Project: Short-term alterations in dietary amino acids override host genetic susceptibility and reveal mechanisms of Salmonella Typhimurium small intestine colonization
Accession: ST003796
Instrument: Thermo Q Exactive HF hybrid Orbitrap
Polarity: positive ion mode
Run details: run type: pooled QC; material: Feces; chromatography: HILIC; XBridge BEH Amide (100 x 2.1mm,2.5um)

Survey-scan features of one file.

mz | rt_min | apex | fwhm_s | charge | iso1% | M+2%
74.096 | 0.08 | 3.6e6 | 3 | - | - | -
74.096 | 0.19 | 3.6e6 | 2 | - | - | -
74.096 | 0.25 | 3.5e6 | 3 | - | - | -
378.212 | 1.24 | 7.2e6 | 5 | 1 | 19 | -
452.249 | 1.25 | 3.8e6 | 5 | 1 | 21 | 3
362.217 | 1.25 | 4.0e6 | 5 | 1 | 19 | -
334.186 | 1.28 | 8.1e6 | 4 | 1 | 15 | -
408.223 | 1.28 | 4.4e6 | 5 | 1 | 21 | -
315.253 | 1.30 | 1.4e7 | 4 | 1 | 20 | 2
297.242 | 1.30 | 1.3e7 | 4 | 1 | 20 | 2
279.232 | 1.30 | 7.6e6 | 4 | 1 | 18 | -
255.065 | 1.32 | 1.0e7 | 4 | 1 | 16 | -
285.076 | 1.32 | 3.6e6 | 4 | 1 | 15 | -
351.017 | 1.35 | 5.3e6 | 5 | 1 | 16 | 5
207.159 | 1.37 | 1.8e7 | 1 | - | - | -
244.191 | 1.37 | 8.5e6 | 2 | - | - | -
226.180 | 1.37 | 7.9e6 | 2 | - | - | -
593.334 | 1.38 | 6.7e6 | 5 | 1 | 36 | -
207.159 | 1.39 | 2.4e7 | 3 | 1 | 11 | 1
224.186 | 1.39 | 8.7e6 | 4 | 1 | 11 | -
290.160 | 1.39 | 3.9e6 | 4 | 1 | 13 | -
595.349 | 1.39 | 1.3e7 | 5 | 1 | 34 | -
335.022 | 1.43 | 6.8e6 | 4 | 1 | 16 | 4
441.202 | 1.43 | 4.9e6 | 4 | 1 | 24 | -
251.185 | 1.45 | 9.1e6 | 4 | 1 | 14 | 1
354.337 | 1.46 | 4.6e6 | 4 | 1 | 24 | 2
356.352 | 1.50 | 9.7e6 | 3 | 1 | 23 | 3
370.331 | 1.51 | 4.0e6 | 4 | 1 | 26 | 3
264.054 | 1.51 | 3.6e6 | 3 | 1 | 10 | 4
577.373 | 1.53 | 9.7e6 | 4 | 1 | 36 | 7
426.321 | 1.53 | 5.7e6 | 3 | 1 | 24 | -
596.416 | 1.53 | 9.7e6 | 4 | 1 | 40 | 4
524.371 | 1.53 | 5.0e6 | 4 | 1 | 31 | -
564.356 | 1.54 | 1.0e7 | 3 | 1 | 31 | 5
130.159 | 1.54 | 8.1e6 | 1 | - | - | -
347.298 | 1.54 | 4.1e8 | 4 | 1 | 20 | 2
496.340 | 1.54 | 5.0e7 | 4 | 1 | 26 | -
520.340 | 1.54 | 1.6e7 | 4 | - | - | -
522.355 | 1.54 | 1.1e7 | 4 | 1 | 29 | 4
594.400 | 1.54 | 6.4e6 | 3 | 1 | 33 | -
